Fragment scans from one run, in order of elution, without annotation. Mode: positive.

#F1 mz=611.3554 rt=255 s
594.338=32
593.333=58
486.257=5
470.263=4
469.253=25
468.250=100
466.237=7
345.176=10
344.172=42
343.165=22
331.165=5
329.151=6
301.156=12
180.104=9

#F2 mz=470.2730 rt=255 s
435.104=4
346.183=32
345.181=100
344.172=14
329.144=4
303.172=4
271.140=4
180.102=12
167.090=3
166.086=10
126.092=5
83.084=6

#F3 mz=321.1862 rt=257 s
233.166=7
196.094=10
178.086=19
168.101=32
151.095=5
150.091=60
136.075=50
134.095=5
126.091=11
122.097=8
109.085=4
108.080=100
93.056=4
83.085=23

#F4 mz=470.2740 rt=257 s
346.185=19
345.181=100
344.173=5
285.165=6
180.103=5
166.086=9
126.090=4

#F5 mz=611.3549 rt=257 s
611.357=7
595.338=4
594.336=24
593.335=62
486.258=7
470.255=5
469.251=31
468.249=100
467.239=4
466.230=4
345.177=10
344.172=34
343.166=11
301.156=6

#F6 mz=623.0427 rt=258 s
558.017=34
541.008=9
540.006=100
478.983=5
477.988=41
475.993=20
455.987=20
415.971=11
413.978=10
393.970=16
351.963=5
331.955=9
291.941=6

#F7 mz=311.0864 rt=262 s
218.022=9
173.060=13
157.078=7
156.076=100
156.010=25
155.067=11
154.060=15
141.052=12
126.065=6
125.059=7
109.046=5
108.044=66
92.049=57
65.039=7

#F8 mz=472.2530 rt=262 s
349.162=3
348.162=4
347.159=15
303.169=16
181.103=12
180.100=100
168.067=3
156.076=4
126.091=4
124.073=9

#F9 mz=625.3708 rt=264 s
623.032=25
622.029=100
594.336=6
593.333=15
558.016=4
540.006=13
477.988=6
469.254=8
468.249=25
455.986=3
393.970=3
344.172=11
343.166=4

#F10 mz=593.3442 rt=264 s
470.262=9
469.255=23
468.249=31
345.177=26
344.172=100
343.165=43
180.103=4

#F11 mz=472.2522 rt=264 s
348.158=4
347.162=18
303.167=16
249.154=4
181.105=14
180.102=100
179.091=4
168.104=6
168.064=5
124.074=5
108.044=5

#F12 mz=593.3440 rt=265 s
471.268=12
470.265=50
469.256=20
468.250=18
346.182=6
345.179=41
344.173=100
343.165=44

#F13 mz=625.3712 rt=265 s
623.032=26
622.029=100
594.338=7
593.333=18
558.020=4
540.005=13
477.990=4
469.252=9
468.248=21
344.172=6
343.164=3

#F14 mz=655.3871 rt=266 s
619.346=7
618.333=46
617.330=100
591.313=5
573.339=5
509.222=6
498.257=9
493.242=12
492.247=41
367.163=7
327.168=10
315.166=10
202.084=15
180.101=5

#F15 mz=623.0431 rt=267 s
593.335=27
558.016=32
541.011=11
540.006=100
477.989=37
475.993=15
469.253=10
468.252=42
455.987=14
415.974=12
413.977=10
393.970=17
344.174=12
331.953=10

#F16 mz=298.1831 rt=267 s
285.161=94
272.153=23
271.142=19
270.136=12
267.152=12
213.138=21
212.128=14
180.101=31
178.082=20
166.088=62
152.069=22
150.092=12
126.090=100
83.086=73

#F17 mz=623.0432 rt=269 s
594.339=11
593.333=42
558.016=35
541.009=9
540.006=100
477.988=30
475.992=20
469.252=14
468.250=48
455.986=14
415.971=12
413.977=10
393.970=18
344.172=20

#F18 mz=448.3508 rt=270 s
431.334=36
430.334=100
256.220=5
180.101=8
178.094=4
162.132=4
161.130=9
135.118=6
133.109=4
128.070=24
120.086=5
110.072=4
100.077=7
81.034=7

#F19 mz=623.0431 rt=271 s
594.336=14
593.335=36
558.017=27
541.008=13
540.006=100
477.990=39
475.995=23
469.255=14
468.251=59
455.987=20
415.973=15
413.979=11
393.971=20
344.171=18

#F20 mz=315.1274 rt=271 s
251.084=5
159.081=10
147.082=7
131.054=6
124.048=9
123.044=100
107.049=7
95.049=11

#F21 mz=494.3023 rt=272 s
416.341=4
415.339=28
414.337=100
398.340=4
397.329=13
396.327=55

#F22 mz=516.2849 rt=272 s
397.331=32
396.324=100
396.243=12
347.187=10
291.150=10
277.998=11
180.100=35
168.102=10

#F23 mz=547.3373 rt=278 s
424.254=9
423.250=34
422.244=80
405.222=6
300.179=6
299.166=32
298.166=100
297.160=44
273.152=10
272.152=17
271.140=6
239.157=5
180.099=8
83.083=5

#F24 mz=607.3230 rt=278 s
486.258=3
482.242=3
482.144=4
444.237=4
345.150=4
318.148=8
317.149=35
315.134=15
304.173=6
303.171=33
301.147=4
289.156=6
180.101=100
136.071=5

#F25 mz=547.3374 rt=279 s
545.309=4
423.246=19
422.244=47
420.228=3
300.172=4
299.173=24
298.168=100
297.159=30
273.156=6
272.151=26
271.143=7
255.147=5
180.101=4

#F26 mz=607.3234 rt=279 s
484.245=3
327.141=4
318.156=7
317.152=21
315.133=7
304.173=16
303.170=51
301.155=7
287.139=3
181.105=10
180.101=100
124.079=5

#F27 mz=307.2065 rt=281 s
247.179=6
183.120=3
182.117=43
164.106=13
136.112=5
126.091=5
123.100=10
122.096=100
119.085=5
110.096=3
109.089=3
108.081=5
83.086=6

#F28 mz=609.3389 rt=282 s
525.289=4
484.250=11
419.218=4
358.187=5
345.143=5
343.172=4
319.164=4
317.148=8
307.208=5
304.168=5
303.171=44
181.106=15
180.101=100
164.073=6

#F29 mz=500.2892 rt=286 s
500.283=100
381.331=24
380.332=77
345.144=6
311.146=4
260.322=4
233.073=5
223.094=5
180.101=5
179.106=6
168.098=6

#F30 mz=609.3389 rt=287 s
484.249=13
317.153=10
303.172=45
182.080=11
181.105=14
180.102=100
177.111=16
166.089=20
144.075=12
133.086=60
124.079=18
102.067=20
89.059=63
73.028=33

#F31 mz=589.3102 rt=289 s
589.311=8
467.236=18
466.233=100
465.219=10
464.216=32
343.168=6
300.138=8
299.142=25
297.121=5
180.101=6
177.111=8
168.102=4
133.083=5
89.059=5

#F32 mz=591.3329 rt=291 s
470.264=9
467.238=36
466.234=100
464.218=14
300.142=8
299.139=23
177.111=19
146.091=7
144.076=13
133.085=35
124.082=14
102.067=17
89.060=38
73.028=9

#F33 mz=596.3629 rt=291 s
596.354=15
593.327=17
188.101=30
177.111=56
168.106=16
166.091=30
155.100=13
146.092=35
144.077=19
133.086=100
124.081=44
102.067=67
89.059=56
80.054=16

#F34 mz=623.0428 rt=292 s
558.016=37
541.008=16
540.006=100
477.990=42
475.993=18
455.986=18
415.973=15
413.979=14
393.969=19
351.963=8
331.955=12
289.942=7
133.085=10
89.060=15

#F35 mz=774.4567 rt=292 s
650.365=35
649.357=100
483.268=14
482.269=38
358.179=10
357.182=66
345.178=8
180.098=9
177.113=10
157.077=7
80.057=8

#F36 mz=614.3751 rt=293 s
305.186=13
221.143=12
188.103=15
180.101=44
177.113=41
166.087=16
146.094=22
144.078=25
133.085=100
131.069=15
124.081=38
102.067=56
89.060=59
87.045=12

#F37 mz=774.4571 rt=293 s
774.448=100
650.369=19
649.359=35
482.267=14
358.182=8
357.177=20
345.182=11
180.103=8
177.112=11
144.078=4
133.085=12
124.080=7
102.067=8
89.059=8

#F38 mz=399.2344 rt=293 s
275.174=7
272.126=6
234.163=5
233.163=5
214.128=7
171.115=6
169.103=17
168.101=100
150.092=15
126.092=11
109.082=5
108.081=23
108.054=6
107.049=30

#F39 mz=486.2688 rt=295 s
430.329=13
426.238=22
363.183=13
362.181=25
361.177=100
347.149=17
346.152=33
329.148=14
301.152=14
286.130=27
182.080=33
180.103=37
140.107=20
83.083=16

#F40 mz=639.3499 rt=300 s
471.270=7
470.265=10
349.159=5
348.158=16
347.159=59
341.027=3
305.184=4
181.105=15
180.101=100
168.065=5
134.099=3
123.043=3
120.083=3
80.943=5

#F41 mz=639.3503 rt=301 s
500.230=4
470.267=11
414.744=4
402.369=5
380.228=4
349.165=4
348.165=17
347.160=75
345.150=4
305.184=7
181.102=10
180.101=100
168.101=4

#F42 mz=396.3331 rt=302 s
166.158=100

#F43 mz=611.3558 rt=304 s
609.338=20
468.242=4
302.160=4
295.195=4
294.190=8
293.185=77
276.174=10
275.174=20
180.102=16
178.891=5
169.104=6
168.101=100
166.087=10
150.091=9

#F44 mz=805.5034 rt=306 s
803.459=9
802.429=16
678.354=7
677.358=7
514.312=42
513.313=100
502.301=8
501.305=25
306.187=18
305.183=56
209.128=23
181.103=13
180.102=45
148.113=8

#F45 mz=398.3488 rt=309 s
396.333=10
383.320=11
159.115=12
126.128=20
98.095=100

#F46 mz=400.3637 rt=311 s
398.341=100
98.096=19

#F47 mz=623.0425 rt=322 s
558.017=30
541.010=15
540.006=100
478.985=7
477.992=40
475.996=20
457.985=6
455.990=15
415.973=12
413.978=11
393.972=20
351.961=8
331.951=8
269.938=6

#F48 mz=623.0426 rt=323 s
558.017=39
541.009=13
540.006=100
477.989=41
475.992=16
457.984=8
455.986=15
416.961=6
415.975=10
413.977=10
393.972=22
353.957=5
351.956=7
331.952=6

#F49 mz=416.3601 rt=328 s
398.342=46
273.220=50
256.212=16
255.212=100
173.131=12
161.131=22
159.117=17
149.135=11
147.116=13
135.115=25
119.084=16
113.059=13
109.102=11
70.065=13

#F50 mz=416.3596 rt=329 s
398.350=22
274.223=17
273.220=47
256.208=29
255.210=100
173.133=17
161.132=16
159.115=25
147.116=36
145.100=32

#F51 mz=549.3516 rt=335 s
547.251=3
494.002=3
349.159=4
258.165=4
257.165=32
181.106=11
180.102=100
134.095=25
132.080=4
127.014=3
126.091=9
80.947=4

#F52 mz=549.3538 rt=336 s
258.167=10
257.164=30
181.103=9
180.102=100
134.097=22
133.088=5
132.079=4
123.079=4
123.040=4
120.081=4

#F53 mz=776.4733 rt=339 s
486.288=8
485.284=29
484.279=100
360.202=7
359.195=14
306.192=5
305.185=25
181.104=7
180.102=88

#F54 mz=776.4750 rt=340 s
486.285=8
485.287=27
484.281=100
359.199=15
305.185=13
181.106=7
180.101=85

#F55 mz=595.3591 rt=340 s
470.264=7
305.186=4
304.175=9
303.171=39
181.105=15
180.102=100

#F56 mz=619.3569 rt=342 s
558.017=26
540.005=73
477.991=24
475.992=11
455.986=14
413.974=8
393.970=16
328.171=9
327.168=32
316.171=22
315.168=100
203.086=8
202.084=71
148.073=8

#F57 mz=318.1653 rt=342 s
242.071=6
224.058=12
206.049=24
180.101=100
154.086=4
123.079=5

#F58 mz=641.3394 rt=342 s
639.338=9
621.330=10
496.239=6
355.162=7
353.196=6
350.154=9
349.151=18
338.156=16
337.149=100
335.133=15
315.170=45
267.116=6
224.065=81
212.069=9

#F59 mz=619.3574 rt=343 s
619.350=20
558.018=6
540.006=26
477.989=8
475.993=5
455.987=4
328.169=6
327.168=32
316.171=17
315.168=100
203.088=6
202.083=57
180.103=5
148.073=7

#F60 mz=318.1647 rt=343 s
261.146=5
242.071=20
224.059=28
207.053=8
206.048=26
181.104=16
180.101=100
162.060=4
138.091=4
136.102=4
121.092=5

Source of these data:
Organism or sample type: Homo sapiens
MS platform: maXis
Preparation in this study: Stool extracted overnight at 4 C in 70% methanol with sulfamethoxazole standard, diluted 1:4; Kinetex C18 UPLC, Bruker maxis qTOF, positive mode, data-dependent MS2.
Study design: Stool and serum metabolomes of patients with inflammatory bowel disease (Crohn's disease, ulcerative colitis) and healthy controls were profiled by untargeted LC-MS/MS. The design compares disease groups and sample types to find molecular signatures of Crohn's disease location and severity.
Clinical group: Crohn's disease
Material: feces
Study: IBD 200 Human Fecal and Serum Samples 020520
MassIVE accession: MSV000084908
